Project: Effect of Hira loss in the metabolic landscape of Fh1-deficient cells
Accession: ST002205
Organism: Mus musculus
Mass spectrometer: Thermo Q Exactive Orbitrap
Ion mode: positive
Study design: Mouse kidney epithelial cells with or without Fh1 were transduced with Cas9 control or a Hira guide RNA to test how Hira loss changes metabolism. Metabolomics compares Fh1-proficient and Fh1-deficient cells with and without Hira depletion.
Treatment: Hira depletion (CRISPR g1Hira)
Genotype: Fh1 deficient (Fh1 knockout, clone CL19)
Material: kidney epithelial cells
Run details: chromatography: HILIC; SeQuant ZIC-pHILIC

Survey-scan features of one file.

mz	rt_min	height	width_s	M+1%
88.039	10.22	2.0e6	10	-
317.137	10.22	1.3e6	8	-
329.148	10.22	1.2e6	9	-
455.252	10.22	6.4e5	9	-
98.984	10.22	4.7e5	7	-
405.199	10.22	3.9e5	13	-
350.120	10.22	3.4e5	16	-
365.104	10.22	3.0e5	8	-
204.134	10.22	2.9e5	9	-
221.138	10.22	2.8e5	15	-
163.053	10.22	2.6e5	15	-
253.179	10.22	2.6e5	17	-
272.171	10.24	1.7e6	12	-
402.143	10.24	1.0e6	30	-
244.165	10.24	9.1e5	12	-
168.069	10.24	5.8e5	57	-
136.589	10.24	4.4e5	7	-
200.172	10.24	3.1e5	7	-
79.021	10.26	1.8e6	6	-
212.111	10.26	1.0e6	43	-
483.258	10.26	3.3e5	9	-
636.267	10.26	2.7e5	10	-
175.119	10.26	2.1e5	7	-
212.074	10.28	6.0e5	35	-
572.270	10.28	5.3e5	8	-
151.096	10.28	3.0e5	9	-
102.091	10.28	3.0e5	10	-
488.259	10.28	2.1e5	13	-
541.160	10.30	1.7e6	34	21
349.073	10.30	4.5e5	14	-
212.175	10.30	3.6e5	25	-
449.132	10.30	2.8e5	8	-
149.117	10.30	2.2e5	10	-
88.076	10.32	1.5e6	5	-
389.177	10.32	5.6e5	7	-
438.201	10.32	5.6e5	12	-
637.134	10.32	4.5e5	7	-
217.107	10.32	4.3e5	7	-
171.061	10.32	2.3e5	7	-
730.265	10.34	5.4e5	13	-
144.065	10.34	3.2e5	9	-
336.146	10.34	2.9e5	8	-
145.097	10.34	2.5e5	10	-
155.081	10.34	2.5e5	23	-
174.992	10.36	3.7e5	5	-
170.092	10.36	2.9e5	12	-
199.180	10.36	2.8e5	5	-
239.148	10.36	2.7e5	29	-
310.095	10.38	2.2e6	23	-
198.052	10.38	1.2e6	9	-
219.174	10.38	6.1e5	7	-
320.036	10.38	5.4e5	10	-
238.044	10.38	4.2e5	8	-
439.209	10.38	3.7e5	17	-
242.059	10.38	3.4e5	8	-
76.021	10.39	5.2e5	16	-
361.171	10.39	4.5e5	6	-
312.158	10.39	3.1e5	6	-
344.227	10.39	3.1e5	24	-
523.146	10.41	9.8e5	9	-
505.221	10.41	3.6e5	8	-
506.205	10.41	2.6e5	10	-
308.076	10.43	9.9e5	9	-
329.193	10.43	4.3e5	8	-
396.168	10.43	4.2e5	16	-
246.133	10.43	3.8e5	10	-
73.789	10.43	3.8e5	10	-
419.187	10.43	3.4e5	8	-
76.020	10.43	2.1e5	30	-
179.048	10.45	2.1e6	18	-
521.173	10.45	1.9e6	25	21
77.021	10.45	1.6e6	25	-
615.174	10.45	1.5e6	16	21
148.054	10.45	1.2e6	6	-
333.176	10.45	9.6e5	9	-
447.690	10.45	4.5e5	10	-
501.167	10.45	4.1e5	7	-
366.143	10.45	3.1e5	10	-
138.066	10.45	3.0e5	17	-
177.054	10.45	2.7e5	18	-
311.098	10.45	2.3e5	12	-
308.072	10.47	1.1e6	20	-
346.046	10.47	5.1e5	15	-
422.183	10.47	4.3e5	23	-
245.059	10.47	3.9e5	18	-
438.178	10.47	3.4e5	13	-
370.232	10.47	3.2e5	9	-
131.034	10.47	3.2e5	8	-
530.270	10.47	3.2e5	8	-
288.224	10.47	2.8e5	14	-
186.113	10.47	2.7e5	12	-
333.063	10.49	1.9e6	18	-
308.109	10.49	8.3e5	21	-
233.059	10.49	8.1e5	25	-
542.068	10.49	6.5e5	22	-
401.247	10.49	5.5e5	40	-
391.283	10.49	5.4e5	8	-
473.119	10.49	5.3e5	7	-
98.983	10.49	4.7e5	8	-
428.036	10.49	3.7e5	7	-
